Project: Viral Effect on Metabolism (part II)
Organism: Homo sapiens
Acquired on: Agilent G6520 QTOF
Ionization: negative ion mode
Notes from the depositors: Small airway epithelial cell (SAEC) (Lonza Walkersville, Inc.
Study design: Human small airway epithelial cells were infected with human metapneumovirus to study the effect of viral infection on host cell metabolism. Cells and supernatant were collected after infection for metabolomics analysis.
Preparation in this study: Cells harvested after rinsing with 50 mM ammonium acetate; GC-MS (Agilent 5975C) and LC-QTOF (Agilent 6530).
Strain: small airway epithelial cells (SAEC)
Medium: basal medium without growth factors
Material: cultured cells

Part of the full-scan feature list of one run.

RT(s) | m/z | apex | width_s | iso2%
922 | 195.034 | 1.0e3 | 18 | -
922 | 361.192 | 1.0e3 | 14 | -
923 | 205.066 | 2.3e3 | 6 | -
923 | 261.074 | 1.6e3 | 10 | -
923 | 180.990 | 1.3e3 | 46 | -
923 | 254.004 | 1.1e3 | 7 | -
923 | 583.349 | 1.1e3 | 10 | -
924 | 120.981 | 2.3e3 | 10 | -
924 | 170.046 | 2.3e3 | 8 | -
924 | 192.018 | 2.0e3 | 10 | -
924 | 318.261 | 1.0e3 | 92 | -
925 | 128.035 | 3.5e3 | 10 | -
925 | 96.970 | 3.1e3 | 9 | -
925 | 146.046 | 1.3e3 | 11 | -
925 | 443.050 | 1.2e3 | 6 | -
925 | 262.073 | 1.0e3 | 8 | -
926 | 218.067 | 2.8e3 | 9 | -
926 | 421.062 | 2.2e3 | 6 | -
926 | 272.001 | 1.4e3 | 10 | -
927 | 130.052 | 3.3e3 | 9 | -
927 | 287.983 | 1.8e3 | 11 | -
927 | 191.056 | 1.2e3 | 12 | -
927 | 269.968 | 1.1e3 | 9 | -
928 | 130.993 | 2.8e3 | 19 | -
928 | 291.100 | 1.2e3 | 7 | -
930 | 187.097 | 2.1e3 | 13 | -
930 | 173.043 | 1.3e3 | 6 | -
930 | 364.237 | 1.1e3 | 38 | -
931 | 210.916 | 1.5e3 | 66 | -
931 | 180.994 | 1.2e3 | 13 | -
931 | 173.081 | 1.2e3 | 15 | -
931 | 211.056 | 1.1e3 | 7 | -
931 | 651.097 | 1.1e3 | 9 | -
931 | 255.029 | 1.1e3 | 10 | -
932 | 337.085 | 1.3e3 | 11 | -
932 | 145.051 | 1.2e3 | 7 | -
933 | 176.981 | 1.4e3 | 111 | -
934 | 300.049 | 1.7e3 | 11 | -
934 | 635.122 | 1.7e3 | 12 | -
935 | 236.989 | 1.9e3 | 10 | -
